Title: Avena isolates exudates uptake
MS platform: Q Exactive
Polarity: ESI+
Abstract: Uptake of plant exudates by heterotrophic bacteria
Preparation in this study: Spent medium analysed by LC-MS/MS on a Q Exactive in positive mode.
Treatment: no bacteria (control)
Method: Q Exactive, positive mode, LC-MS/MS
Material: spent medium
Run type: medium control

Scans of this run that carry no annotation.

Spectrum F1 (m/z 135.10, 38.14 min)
strong (>30%): 94.074

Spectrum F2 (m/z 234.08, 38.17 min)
strong (>30%): 234.077 144.994 128.954
medium (5-30%): 112.074

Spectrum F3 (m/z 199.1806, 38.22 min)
strong (>30%): 74.097 199.181 111.118 100.076
medium (5-30%): 69.071
weak (<5%): 83.086 95.062 65.042 129.104 82.003

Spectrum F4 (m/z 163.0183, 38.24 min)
strong (>30%): 163.019
medium (5-30%): 105.034 139.018
weak (<5%): 117.009 84.035 66.953

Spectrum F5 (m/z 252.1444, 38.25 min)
strong (>30%): 252.145 98.985 104.108
weak (<5%): 239.083 131.881 91.120

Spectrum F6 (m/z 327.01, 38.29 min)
strong (>30%): 98.985 174.993
medium (5-30%): 251.001
weak (<5%): 261.296 156.204 112.020 210.897 103.032

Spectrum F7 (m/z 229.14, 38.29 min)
strong (>30%): 83.086 111.045 129.055 55.055 148.070

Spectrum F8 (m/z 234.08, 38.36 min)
strong (>30%): 234.077 144.994 128.954
medium (5-30%): 225.026 111.876 134.008

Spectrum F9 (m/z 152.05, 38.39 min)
strong (>30%): 152.048
medium (5-30%): 59.074 58.066

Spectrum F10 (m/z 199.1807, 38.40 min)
strong (>30%): 74.097 199.182
medium (5-30%): 100.077 111.118 69.071
weak (<5%): 72.045 72.935 112.967 86.014

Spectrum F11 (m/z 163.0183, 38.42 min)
strong (>30%): 163.019
medium (5-30%): 105.034 139.019
weak (<5%): 158.965 141.823 52.017

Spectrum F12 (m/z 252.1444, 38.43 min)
strong (>30%): 252.144 98.985 104.108
weak (<5%): 188.849 65.029 107.932

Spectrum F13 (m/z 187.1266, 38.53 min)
strong (>30%): 88.022 187.127
medium (5-30%): 83.087 130.939
weak (<5%): 57.071

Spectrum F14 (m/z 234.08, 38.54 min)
strong (>30%): 144.993 234.077 128.954
medium (5-30%): 88.022 112.074 165.934

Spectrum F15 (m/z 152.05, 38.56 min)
strong (>30%): 152.048
medium (5-30%): 59.074 58.066
weak (<5%): 109.102 107.086

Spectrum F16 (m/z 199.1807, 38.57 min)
strong (>30%): 74.097 199.182 111.118
medium (5-30%): 100.077 69.071
weak (<5%): 95.061 186.883 125.107 168.108 175.846

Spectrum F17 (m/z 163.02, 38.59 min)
strong (>30%): 163.019
medium (5-30%): 105.034 139.019
weak (<5%): 134.854

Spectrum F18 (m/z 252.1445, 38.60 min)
strong (>30%): 252.144 98.985 104.108
medium (5-30%): 162.939

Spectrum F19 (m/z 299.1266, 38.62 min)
strong (>30%): 187.002 130.939
medium (5-30%): 243.065 153.014 103.888 289.968 212.845 252.924
weak (<5%): 50.024

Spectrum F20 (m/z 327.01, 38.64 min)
strong (>30%): 98.985 174.992
medium (5-30%): 251.000 101.886 276.132
weak (<5%): 154.825 181.999 90.036 149.017 58.923

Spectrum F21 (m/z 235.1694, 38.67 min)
strong (>30%): 235.170
medium (5-30%): 128.954 57.071 179.107 144.993 113.923
weak (<5%): 97.070

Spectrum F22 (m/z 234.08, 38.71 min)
strong (>30%): 144.994 234.078 128.954
medium (5-30%): 112.074 212.840

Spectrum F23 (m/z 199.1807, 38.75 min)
strong (>30%): 74.097 199.181 111.117 100.076
medium (5-30%): 69.071 154.134
weak (<5%): 142.898 95.062

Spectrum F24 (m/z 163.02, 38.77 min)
strong (>30%): 163.019
medium (5-30%): 105.034 139.019 121.009
weak (<5%): 75.906 97.067

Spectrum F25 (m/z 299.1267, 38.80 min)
strong (>30%): 187.002 130.939
medium (5-30%): 243.064 153.014 57.071
weak (<5%): 86.109

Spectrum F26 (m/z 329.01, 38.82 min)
strong (>30%): 98.985
medium (5-30%): 174.993 176.990 252.998
weak (<5%): 139.971 280.689 179.900 219.886 319.157 295.054

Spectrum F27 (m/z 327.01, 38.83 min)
strong (>30%): 98.985 174.993
medium (5-30%): 251.000
weak (<5%): 254.307 212.839 83.946 312.813

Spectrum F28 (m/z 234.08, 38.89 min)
strong (>30%): 234.077 144.993 128.954
medium (5-30%): 112.074 88.022 221.270 217.109 163.056

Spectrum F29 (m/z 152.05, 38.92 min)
strong (>30%): 152.048
medium (5-30%): 59.074 58.066
weak (<5%): 109.065

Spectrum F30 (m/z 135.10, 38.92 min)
strong (>30%): 107.086 91.055 98.976 79.056 76.957 78.951 84.927

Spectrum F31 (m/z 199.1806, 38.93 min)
strong (>30%): 74.097 199.182 111.118
medium (5-30%): 100.077 69.071
weak (<5%): 154.134 64.983

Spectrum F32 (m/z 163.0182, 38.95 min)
strong (>30%): 163.019
medium (5-30%): 105.034 139.019 145.066
weak (<5%): 89.061 89.874 55.941 51.010

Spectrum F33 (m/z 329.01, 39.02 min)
strong (>30%): 98.985
medium (5-30%): 174.993 176.989 252.998
weak (<5%): 91.102 91.096 63.921

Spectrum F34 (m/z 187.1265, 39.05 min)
strong (>30%): 88.022 187.127
medium (5-30%): 83.087 130.939
weak (<5%): 142.069

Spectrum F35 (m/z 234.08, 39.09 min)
strong (>30%): 234.076 144.994 128.954
medium (5-30%): 212.842 88.023 197.226 159.055 89.063 172.161

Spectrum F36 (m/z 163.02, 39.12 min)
strong (>30%): 163.019
medium (5-30%): 105.034 121.008
weak (<5%): 53.941

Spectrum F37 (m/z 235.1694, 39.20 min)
strong (>30%): 235.170
medium (5-30%): 128.954 57.071 79.070 182.007

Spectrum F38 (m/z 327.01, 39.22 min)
strong (>30%): 98.985 174.993
medium (5-30%): 251.000
weak (<5%): 252.873 255.274 52.054

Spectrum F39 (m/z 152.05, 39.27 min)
strong (>30%): 152.048
medium (5-30%): 59.074 58.066
weak (<5%): 93.071 107.086

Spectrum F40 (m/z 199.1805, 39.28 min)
strong (>30%): 74.097 199.181 100.076
medium (5-30%): 111.117 69.071
weak (<5%): 60.082 182.065 95.061 154.136

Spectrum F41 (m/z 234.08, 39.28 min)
strong (>30%): 144.993 128.954
medium (5-30%): 179.107 152.913 57.071 88.023 186.137

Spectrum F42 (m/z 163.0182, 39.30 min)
strong (>30%): 163.019
medium (5-30%): 105.034 139.019 121.008
weak (<5%): 87.934 56.065 58.052

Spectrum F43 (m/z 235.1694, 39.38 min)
strong (>30%): 235.170
medium (5-30%): 128.954 57.071 179.107

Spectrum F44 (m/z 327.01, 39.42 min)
strong (>30%): 98.985 174.993
medium (5-30%): 251.001
weak (<5%): 280.721 72.015 65.906 55.925

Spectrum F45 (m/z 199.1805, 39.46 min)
strong (>30%): 74.097 199.182
medium (5-30%): 100.077 111.118 69.071
weak (<5%): 95.061 172.024 63.883

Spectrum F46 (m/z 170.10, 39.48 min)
strong (>30%): 170.097 89.072
medium (5-30%): 72.045
weak (<5%): 114.962 146.017

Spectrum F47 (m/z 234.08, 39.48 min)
strong (>30%): 144.993 234.076 128.954
medium (5-30%): 112.074 88.023 170.026 225.845 140.107

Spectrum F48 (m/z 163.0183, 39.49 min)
strong (>30%): 163.019 105.034
medium (5-30%): 139.019 121.008
weak (<5%): 112.031 141.816

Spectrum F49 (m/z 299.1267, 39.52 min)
strong (>30%): 187.001 130.939
medium (5-30%): 243.065 153.014
weak (<5%): 57.071 67.090 65.066

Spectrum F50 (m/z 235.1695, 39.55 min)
strong (>30%): 235.169
medium (5-30%): 57.071 128.954 144.994 179.108
weak (<5%): 76.953

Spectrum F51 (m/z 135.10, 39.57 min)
strong (>30%): 107.086 73.066 116.986 93.071 84.949 97.985

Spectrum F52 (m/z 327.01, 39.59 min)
strong (>30%): 98.985 174.993
medium (5-30%): 251.001
weak (<5%): 141.112 58.962

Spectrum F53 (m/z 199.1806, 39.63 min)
strong (>30%): 74.097 199.182 111.117
medium (5-30%): 69.071 100.076
weak (<5%): 83.087 154.134 84.047 76.928 62.073

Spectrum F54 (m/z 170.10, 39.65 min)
strong (>30%): 170.097 89.072
medium (5-30%): 72.045
weak (<5%): 83.087

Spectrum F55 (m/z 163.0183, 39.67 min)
strong (>30%): 163.019
medium (5-30%): 105.034 139.019
weak (<5%): 121.008

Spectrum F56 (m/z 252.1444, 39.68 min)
strong (>30%): 252.144 98.985 104.108
weak (<5%): 175.059 76.974

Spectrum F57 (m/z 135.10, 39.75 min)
strong (>30%): 107.087 91.878 116.986 58.987

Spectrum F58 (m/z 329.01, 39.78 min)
strong (>30%): 98.985 174.993
medium (5-30%): 176.990 251.002
weak (<5%): 266.873 295.797 242.794 63.917 180.968 89.050

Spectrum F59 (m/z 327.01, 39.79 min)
strong (>30%): 98.985 174.993
medium (5-30%): 251.001 272.840
weak (<5%): 288.261 206.985 155.205

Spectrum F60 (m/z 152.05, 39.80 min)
strong (>30%): 152.048
medium (5-30%): 59.074 58.066
weak (<5%): 93.070 62.081 69.007

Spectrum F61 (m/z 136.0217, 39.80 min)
strong (>30%): 136.022
medium (5-30%): 81.071
weak (<5%): 95.086 93.071 134.137 57.921

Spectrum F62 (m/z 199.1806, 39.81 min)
strong (>30%): 74.097 199.181 111.117
medium (5-30%): 69.071 100.076
weak (<5%): 55.055 131.893

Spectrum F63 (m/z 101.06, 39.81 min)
strong (>30%): 55.055 83.050 59.050 101.061
medium (5-30%): 83.086 74.061

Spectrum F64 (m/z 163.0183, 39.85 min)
strong (>30%): 163.019
medium (5-30%): 105.034
weak (<5%): 145.066 121.009 109.066 86.989 102.967 70.953

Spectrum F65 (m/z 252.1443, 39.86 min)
strong (>30%): 252.144 98.985 104.108
weak (<5%): 186.934 169.126 70.036 244.244

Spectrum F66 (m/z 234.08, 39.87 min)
strong (>30%): 234.077 128.954 144.993
medium (5-30%): 212.835 179.108 151.175 98.970 57.071 72.963

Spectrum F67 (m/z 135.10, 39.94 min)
strong (>30%): 107.086 93.071 76.107

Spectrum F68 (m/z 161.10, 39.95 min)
strong (>30%): 161.097 119.019
medium (5-30%): 137.030 72.978 79.970 93.873

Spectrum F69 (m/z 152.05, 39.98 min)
strong (>30%): 152.048
medium (5-30%): 59.074 58.066
weak (<5%): 135.920 146.084

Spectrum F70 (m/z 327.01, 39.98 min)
strong (>30%): 98.985 174.993
medium (5-30%): 251.000
weak (<5%): 274.866 206.785 181.833 312.195 63.923 211.964 71.954

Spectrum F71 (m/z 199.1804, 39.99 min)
strong (>30%): 74.097 199.181
medium (5-30%): 111.117 100.076 69.071
weak (<5%): 60.082 75.101 83.087 54.062 157.840

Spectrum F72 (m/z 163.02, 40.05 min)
strong (>30%): 163.018
medium (5-30%): 105.034 139.019 121.008
weak (<5%): 76.920 93.893

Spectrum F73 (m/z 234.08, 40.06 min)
strong (>30%): 128.954 234.077 144.994
medium (5-30%): 179.107 212.841 181.862 67.964

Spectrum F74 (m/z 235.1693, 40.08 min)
strong (>30%): 235.170
medium (5-30%): 128.954 196.232
weak (<5%): 58.914 87.920 58.917

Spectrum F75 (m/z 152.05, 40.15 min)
strong (>30%): 152.048
medium (5-30%): 59.074 58.066
weak (<5%): 107.086 95.050

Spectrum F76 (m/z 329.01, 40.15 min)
strong (>30%): 98.985 174.993
medium (5-30%): 176.990 252.997
weak (<5%): 280.323 206.820 59.922 279.092

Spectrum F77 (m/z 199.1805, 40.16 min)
strong (>30%): 74.097 199.181
medium (5-30%): 100.077 69.071 111.118
weak (<5%): 95.061 108.032 70.029 60.082 51.930

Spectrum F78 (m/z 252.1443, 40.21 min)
strong (>30%): 252.144 98.985 104.108
medium (5-30%): 82.073 114.022 59.050
weak (<5%): 84.093

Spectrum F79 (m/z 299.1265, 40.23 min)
strong (>30%): 187.002 130.939
medium (5-30%): 243.065 153.014
weak (<5%): 201.882 80.993 77.056

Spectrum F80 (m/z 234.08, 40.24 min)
strong (>30%): 128.954 144.994 234.077
medium (5-30%): 112.074 67.055 205.237 57.071 94.129

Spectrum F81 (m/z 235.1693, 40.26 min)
strong (>30%): 235.170
medium (5-30%): 128.954 57.071 144.992 161.912
weak (<5%): 180.227 58.943

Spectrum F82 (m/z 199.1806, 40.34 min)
strong (>30%): 74.097 199.181 111.117
medium (5-30%): 100.076 69.071 95.061 154.135
weak (<5%): 117.103 60.082 155.138

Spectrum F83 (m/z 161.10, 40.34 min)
strong (>30%): 161.097
medium (5-30%): 119.019 133.065 137.030

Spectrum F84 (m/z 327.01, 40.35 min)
strong (>30%): 98.985 174.993
medium (5-30%): 251.001
weak (<5%): 296.187 144.129 85.866

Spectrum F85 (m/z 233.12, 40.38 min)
strong (>30%): 205.123 149.060 144.993 233.118
medium (5-30%): 112.074 206.126
weak (<5%): 69.034 150.064

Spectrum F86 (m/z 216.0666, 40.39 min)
strong (>30%): 144.993
medium (5-30%): 216.067
weak (<5%): 173.082 212.839 74.097 155.071

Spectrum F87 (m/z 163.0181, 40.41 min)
strong (>30%): 163.019
medium (5-30%): 105.034
weak (<5%): 139.019 86.096 121.008 50.955

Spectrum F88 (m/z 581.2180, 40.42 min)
strong (>30%): 302.104
medium (5-30%): 581.218 144.994 180.099 72.082
weak (<5%): 303.106 212.838 113.060 183.097 517.324

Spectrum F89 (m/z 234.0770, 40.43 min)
strong (>30%): 144.993 234.078 112.074
medium (5-30%): 149.060 205.123

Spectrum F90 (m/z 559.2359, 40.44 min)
strong (>30%): 280.122 113.060
medium (5-30%): 559.233
weak (<5%): 259.973 294.120 380.994 92.925

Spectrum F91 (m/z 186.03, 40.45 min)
strong (>30%): 163.019 181.029
medium (5-30%): 88.022
weak (<5%): 144.067 130.939 126.055 139.019 83.086 138.055

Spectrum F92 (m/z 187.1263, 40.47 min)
strong (>30%): 88.022 187.127 163.019 181.029
medium (5-30%): 83.087 164.022 182.032
weak (<5%): 139.019 130.939 128.954

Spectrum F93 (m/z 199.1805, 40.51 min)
strong (>30%): 74.097 199.181 111.118 100.076
medium (5-30%): 69.071 182.155
weak (<5%): 72.046

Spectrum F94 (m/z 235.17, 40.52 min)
strong (>30%): 235.170 144.993 128.954
medium (5-30%): 112.074 145.996 179.107 146.989
weak (<5%): 57.071 208.127 180.867

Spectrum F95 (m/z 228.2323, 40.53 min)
strong (>30%): 228.233
medium (5-30%): 83.086 129.054 147.066 58.978 64.043

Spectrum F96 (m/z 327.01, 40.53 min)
strong (>30%): 98.985 174.993
medium (5-30%): 251.001
weak (<5%): 212.841 99.059 241.292

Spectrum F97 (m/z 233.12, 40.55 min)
strong (>30%): 144.994
medium (5-30%): 205.123 112.074 149.060 233.118

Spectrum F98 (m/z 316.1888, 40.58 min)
strong (>30%): 316.189
medium (5-30%): 128.954
weak (<5%): 260.126 234.076 196.844 120.875 109.026 55.004 53.042 53.974

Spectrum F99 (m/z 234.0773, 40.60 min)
strong (>30%): 128.954 144.993 234.078
medium (5-30%): 112.074 149.060 130.843 134.151
weak (<5%): 84.908

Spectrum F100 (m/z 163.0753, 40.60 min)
strong (>30%): 105.034 163.076
weak (<5%): 107.050 135.081 90.044
